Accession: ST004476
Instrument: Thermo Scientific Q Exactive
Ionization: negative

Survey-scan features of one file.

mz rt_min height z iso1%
693.003 7.13 9.2e4 - -
947.339 7.13 9.0e4 - -
144.870 7.13 6.9e4 - -
766.669 7.13 3.1e5 - -
386.480 7.13 2.9e5 - -
696.331 7.13 1.9e5 - -
585.997 7.13 1.6e5 - -
798.677 7.13 1.3e5 - -
555.322 7.13 1.2e5 - -
502.984 7.13 1.1e5 - -
427.321 7.13 9.0e4 - -
750.334 7.13 7.7e4 - -
651.496 7.13 7.3e4 - -
461.491 7.13 6.9e4 - -
903.260 7.14 1.8e5 - -
70.965 7.14 1.5e5 - -
871.344 7.14 1.5e5 - -
593.500 7.14 1.3e5 - -
945.510 7.14 1.2e5 - -
158.040 7.14 8.1e4 - -
573.989 7.14 7.9e4 - -
731.500 7.14 7.6e4 - -
490.989 7.14 7.5e4 - -
621.001 7.15 1.9e5 - -
532.994 7.15 1.2e5 - -
488.991 7.15 7.5e4 - -
601.489 7.15 5.7e4 - -
925.676 7.15 1.1e5 - -
803.668 7.15 9.9e4 - -
465.466 7.15 8.9e4 - -
649.499 7.15 7.3e4 - -
331.978 7.16 6.2e4 - -
128.999 7.16 1.4e5 - -
241.030 7.16 7.9e4 - -
466.465 7.16 7.7e4 - -
759.498 7.17 6.0e4 - -
198.954 7.18 1.6e5 - -
677.998 7.18 1.0e5 - -
145.050 7.18 8.3e4 - -
999.009 7.18 6.7e4 - -
357.463 7.18 5.9e4 - -
330.962 7.19 8.7e4 - -
202.928 7.19 9.7e4 - -
358.462 7.19 8.6e4 - -
332.959 7.20 6.5e4 - -
493.965 7.20 5.8e4 - -
112.999 7.21 7.4e4 - -
198.934 7.22 1.6e5 - -
255.822 7.22 1.3e5 - -
128.892 7.22 9.9e4 - -
116.004 7.22 7.5e4 - -
306.938 7.22 7.2e4 - -
200.931 7.23 1.9e5 - -
130.889 7.23 1.1e5 - -
146.867 7.23 7.4e4 - -
96.922 7.23 4.1e5 - -
108.902 7.23 2.1e5 - -
110.899 7.24 1.4e5 - -
91.030 7.25 5.7e4 - -
118.969 7.25 3.1e5 - -
122.025 7.26 1.0e5 - -
132.946 7.26 7.1e4 - -
98.025 7.27 3.8e5 - -
257.819 7.27 1.1e5 - -
116.072 7.27 6.9e4 - -
258.921 7.28 8.5e4 - -
252.941 7.28 8.3e4 - -
159.905 7.28 8.1e4 - -
140.962 7.28 7.7e4 - -
330.919 7.29 3.5e5 1 21
329.922 7.29 8.2e4 - -
91.030 7.29 7.0e4 - -
276.931 7.29 6.6e4 - -
155.911 7.29 4.5e5 1 15
173.004 7.29 3.8e5 - -
162.842 7.29 1.7e5 - -
164.839 7.29 1.7e5 - -
248.034 7.29 1.3e5 - -
220.971 7.29 1.2e5 - -
210.931 7.29 1.2e5 - -
223.028 7.29 9.7e4 - -
196.811 7.29 8.9e4 - -
92.025 7.29 8.3e4 - -
132.057 7.29 8.0e4 - -
389.291 7.29 7.2e4 - -
201.802 7.30 4.8e5 - -
153.868 7.30 4.0e5 - -
174.839 7.30 1.5e5 - -
200.023 7.30 1.4e5 - -
152.035 7.30 1.4e5 - -
198.808 7.30 1.2e5 - -
214.029 7.30 1.1e5 - -
97.965 7.30 8.7e4 - -
312.908 7.30 7.5e4 - -
93.035 7.30 7.3e4 - -
225.051 7.30 6.4e4 - -
166.836 7.30 6.1e4 - -
135.895 7.30 2.9e5 - -
272.034 7.30 2.1e5 1 12
260.044 7.30 1.9e5 1 13
276.978 7.30 1.5e5 - -
186.924 7.30 1.5e5 - -
124.984 7.30 1.5e5 - -
294.032 7.30 1.3e5 - -
146.025 7.30 1.2e5 - -
197.048 7.30 8.2e4 - -
141.072 7.30 7.8e4 - -
240.099 7.30 7.0e4 - -
123.056 7.30 6.2e4 - -
258.055 7.31 2.2e5 - -
180.078 7.31 1.3e5 - -
74.962 7.31 1.1e5 - -
209.853 7.31 7.7e4 - -
482.092 7.31 7.7e4 - -
261.055 7.31 7.3e4 - -
493.073 7.31 6.6e4 - -
278.975 7.31 6.0e4 - -
155.865 7.31 2.6e5 - -
166.833 7.31 1.1e5 - -
115.004 7.31 9.7e4 - -
225.026 7.31 9.3e4 - -
256.040 7.31 8.6e4 - -
158.846 7.32 2.5e5 - -
193.815 7.32 2.4e5 - -
150.886 7.32 1.8e5 - -
232.975 7.32 1.4e5 - -
157.976 7.32 1.4e5 - -
241.217 7.32 7.1e4 - -
208.934 7.32 2.6e5 - -
172.842 7.32 1.5e5 - -
457.096 7.32 1.2e5 - -
194.057 7.32 1.1e5 - -
335.030 7.32 8.4e4 - -
309.043 7.32 8.0e4 - -
186.103 7.32 7.8e4 - -
284.267 7.32 6.1e4 - -
95.025 7.33 2.4e5 - -
213.186 7.33 8.7e4 - -
293.176 7.33 6.5e4 - -
195.087 7.33 5.8e4 - -
166.062 7.34 1.2e5 - -
130.992 7.34 1.1e5 - -
84.020 7.34 9.7e4 - -
144.045 7.34 9.4e4 - -
154.881 7.34 7.1e4 - -
113.036 7.34 6.7e4 - -
193.854 7.34 5.7e4 - -
152.884 7.34 1.8e5 - -
268.801 7.34 1.7e5 - -
191.858 7.34 1.2e5 - -
137.892 7.34 1.1e5 - -
96.009 7.34 9.7e4 - -
180.041 7.34 6.0e4 - -
305.056 7.35 1.4e5 - -
132.900 7.35 1.3e5 - -
341.032 7.35 1.1e5 - -
250.981 7.35 8.5e4 - -
241.046 7.35 8.0e4 - -
287.063 7.35 7.0e4 - -
212.839 7.35 6.6e4 - -
265.075 7.35 2.1e5 - -
273.066 7.35 9.9e4 - -
250.145 7.35 6.7e4 - -
126.905 7.36 4.3e5 - -
135.971 7.36 2.4e5 - -
71.013 7.36 1.8e5 - -
210.842 7.36 1.3e5 - -
137.036 7.36 9.6e4 - -
117.004 7.36 9.2e4 - -
94.030 7.36 8.9e4 - -
91.030 7.36 8.1e4 - -
138.020 7.36 3.6e5 - -
100.004 7.36 2.4e5 - -
105.046 7.36 1.5e5 - -
266.803 7.36 1.1e5 - -
208.845 7.36 1.0e5 - -
213.879 7.36 7.0e4 - -
102.064 7.36 6.0e4 - -
189.861 7.37 1.6e5 - -
158.127 7.37 9.2e4 - -
140.965 7.37 7.2e4 - -
129.019 7.37 1.9e5 - -
135.045 7.37 1.3e5 - -
295.819 7.37 9.5e4 - -
197.043 7.37 8.5e4 - -
250.047 7.37 6.0e4 - -
321.051 7.37 5.8e4 - -
129.092 7.39 3.6e5 - -
270.798 7.39 1.2e5 - -
98.949 7.39 1.1e5 - -
143.865 7.39 9.6e4 - -
144.111 7.39 6.7e4 - -
112.004 7.39 6.2e4 - -
161.876 7.39 6.1e4 - -
189.858 7.39 4.0e5 - -
115.007 7.39 2.5e5 - -
85.029 7.39 2.1e5 - -
141.868 7.39 1.4e5 - -
159.878 7.39 8.0e4 - -
181.091 7.39 7.0e4 - -
74.033 7.39 5.8e4 - -
199.170 7.40 3.3e5 - -
227.201 7.40 1.5e5 - -
256.236 7.40 9.6e4 - -
218.876 7.40 6.7e4 - -
216.880 7.40 1.4e5 - -
86.025 7.41 2.1e5 - -
233.154 7.41 1.2e5 - -
235.864 7.41 6.8e4 - -
171.139 7.42 4.4e5 - -
140.963 7.42 1.2e5 - -
81.046 7.42 9.3e4 - -
245.894 7.42 9.2e4 - -
212.887 7.42 6.8e4 - -
185.154 7.42 1.1e5 - -
105.960 7.42 7.3e4 - -
283.264 7.43 2.7e5 - -
267.090 7.43 1.1e5 - -
94.965 7.44 3.0e5 - -
243.899 7.44 2.2e5 - -
177.905 7.44 1.1e5 - -
96.962 7.44 9.8e4 - -
293.822 7.44 7.9e4 - -
205.159 7.44 6.1e4 - -
235.953 7.45 1.6e5 - -
141.072 7.45 1.0e5 - -
255.822 7.45 6.4e4 - -
141.070 7.45 1.3e5 - -
215.015 7.45 7.8e4 - -
179.902 7.45 7.3e4 - -
214.884 7.45 6.7e4 - -
237.861 7.45 6.1e4 - -
250.834 7.47 7.1e4 - -
175.124 7.47 6.9e4 - -
179.842 7.47 5.8e4 - -
114.020 7.48 1.3e5 - -
191.855 7.48 6.2e4 - -
116.080 7.49 5.9e4 - -
190.879 7.51 5.7e4 - -
99.045 7.51 5.7e4 - -
140.963 7.52 1.3e5 - -
91.030 7.52 9.3e4 - -
99.020 7.52 6.6e4 - -
134.036 7.52 5.8e4 - -
161.108 7.54 3.5e5 - -
141.070 7.54 1.3e5 - -
256.850 7.54 6.6e4 - -
166.016 7.55 8.8e4 - -
192.078 7.55 7.8e4 - -
91.030 7.56 6.7e4 - -
151.043 7.56 5.9e4 - -
198.892 7.58 1.3e5 - -
258.848 7.59 6.6e4 - -
200.889 7.59 9.3e4 - -
110.036 7.63 6.5e4 - -
145.077 7.70 6.5e4 - -
117.004 7.71 7.9e4 - -
148.970 7.71 7.7e4 - -
83.025 7.73 3.2e5 - -
91.030 7.73 8.2e4 - -
238.885 7.74 6.6e4 - -
140.965 7.75 1.1e5 - -
204.924 7.75 7.7e4 - -
91.030 7.77 6.0e4 - -
118.005 7.78 3.5e5 - -
140.963 7.78 1.4e5 - -
141.071 7.81 1.4e5 - -
283.869 7.82 6.5e4 - -
91.030 7.82 6.2e4 - -
141.072 7.85 1.4e5 - -
91.030 7.87 6.0e4 - -
140.963 7.88 1.5e5 - -
156.965 7.88 7.9e4 - -
140.963 7.92 1.5e5 - -
141.072 7.94 1.6e5 - -
91.030 7.96 5.9e4 - -
117.004 7.96 7.7e4 - -
141.070 7.97 1.6e5 - -
140.964 8.00 1.6e5 - -
222.937 8.02 5.8e4 - -
182.923 8.03 6.5e4 - -
225.911 8.03 1.4e5 - -
141.070 8.04 1.6e5 - -
183.004 8.05 7.2e4 - -
246.898 8.12 9.8e4 - -
265.904 8.15 9.2e4 - -
180.926 8.15 1.6e5 - -
141.071 8.17 1.6e5 - -
310.889 8.20 5.9e4 - -
140.963 8.22 1.7e5 - -
91.030 8.25 5.8e4 - -
141.072 8.42 1.8e5 - -
140.964 8.43 1.9e5 - -
140.965 8.43 1.0e5 - -
140.962 8.46 1.5e5 - -
127.001 8.61 2.3e5 - -
117.004 8.65 8.4e4 - -
91.030 8.67 5.8e4 - -
140.962 8.69 1.9e5 - -
122.033 8.69 2.0e5 - -
157.994 8.70 6.1e4 - -
141.072 8.71 1.6e5 - -
88.004 8.73 1.6e5 - -
91.030 8.73 6.6e4 - -
236.971 8.75 7.4e4 - -
223.020 8.76 3.3e5 - -
218.006 8.78 8.0e4 - -
119.076 8.78 5.7e4 - -
143.021 8.79 2.1e5 - -
140.963 8.82 1.7e5 - -
128.035 8.91 2.0e5 - -
132.982 8.91 7.1e4 - -
199.038 8.91 2.6e5 - -
165.019 8.92 1.9e5 1 8
91.030 8.92 6.6e4 - -
90.971 8.92 6.2e4 - -
306.040 8.93 1.1e5 - -
132.057 8.93 7.4e4 - -
140.965 8.94 9.3e4 - -
143.915 8.94 8.8e4 - -
99.926 8.95 1.0e5 - -
76.970 8.95 1.8e5 - -
172.958 8.95 1.8e5 - -
95.980 8.96 1.6e5 - -
96.977 8.96 1.2e5 - -
135.895 8.98 1.8e5 - -
194.906 8.98 1.0e5 - -
130.087 8.99 1.1e5 - -
117.929 8.99 8.6e4 - -
136.892 9.00 4.7e5 - -
132.900 9.00 7.8e4 - -
137.892 9.00 6.2e4 - -
140.965 9.00 5.7e4 - -
176.984 9.01 1.6e5 - -
91.030 9.02 6.4e4 - -
140.963 9.04 1.5e5 - -
118.993 9.06 5.7e4 - -
91.030 9.09 8.0e4 - -
141.070 9.10 1.4e5 - -
117.004 9.13 8.4e4 - -
91.030 9.15 6.2e4 - -
140.963 9.18 1.5e5 - -
141.070 9.20 1.5e5 - -
140.962 9.26 1.4e5 - -
141.072 9.33 1.4e5 - -
117.004 9.33 9.0e4 - -
141.070 9.45 1.4e5 - -
141.071 9.48 1.5e5 - -
92.928 9.51 7.1e4 - -
94.925 9.51 5.8e4 - -
117.004 9.52 8.2e4 - -
91.030 9.55 5.8e4 - -
140.963 9.63 1.6e5 - -
141.070 9.64 1.6e5 - -
337.908 9.67 5.7e4 - -
115.007 9.67 2.1e5 - -
141.072 9.70 1.5e5 - -
231.943 9.81 7.7e4 - -
140.964 9.84 1.6e5 - -
140.962 9.86 1.8e5 - -
118.993 9.86 5.9e4 - -
87.020 9.89 1.1e5 - -
141.070 9.90 1.7e5 - -
118.993 9.97 6.0e4 - -
183.984 10.02 1.0e5 - -
141.070 10.04 1.9e5 - -
140.965 10.04 1.0e5 - -
227.015 10.04 8.1e4 - -
119.076 10.04 5.8e4 - -
133.051 10.08 7.7e4 - -
234.976 10.14 2.5e5 - -
140.963 10.14 1.9e5 - -
140.964 10.19 1.8e5 - -
249.955 10.20 8.8e4 - -
236.971 10.25 1.0e5 - -
141.071 10.26 1.9e5 - -
203.023 10.28 2.2e5 - -
218.006 10.28 9.5e4 - -
183.037 10.28 7.8e4 - -
124.984 10.29 2.3e5 - -
140.962 10.29 1.9e5 - -
118.993 10.30 6.2e4 - -
140.964 10.31 1.7e5 - -
115.004 10.32 2.5e5 - -
158.989 10.34 9.6e4 - -
119.077 10.34 6.4e4 - -
314.946 10.36 6.0e4 - -
140.963 10.37 1.9e5 - -
141.072 10.37 1.1e5 - -
232.975 10.37 8.1e4 - -
132.030 10.38 5.9e4 - -
174.992 10.41 3.3e5 - -
128.035 10.41 3.2e5 1 6
515.102 10.42 2.0e5 - -
132.982 10.43 1.2e5 - -
129.019 10.43 1.0e5 - -
199.038 10.43 7.7e4 - -
250.940 10.45 6.1e4 - -
159.015 10.45 1.6e5 - -
204.913 10.46 9.6e4 - -
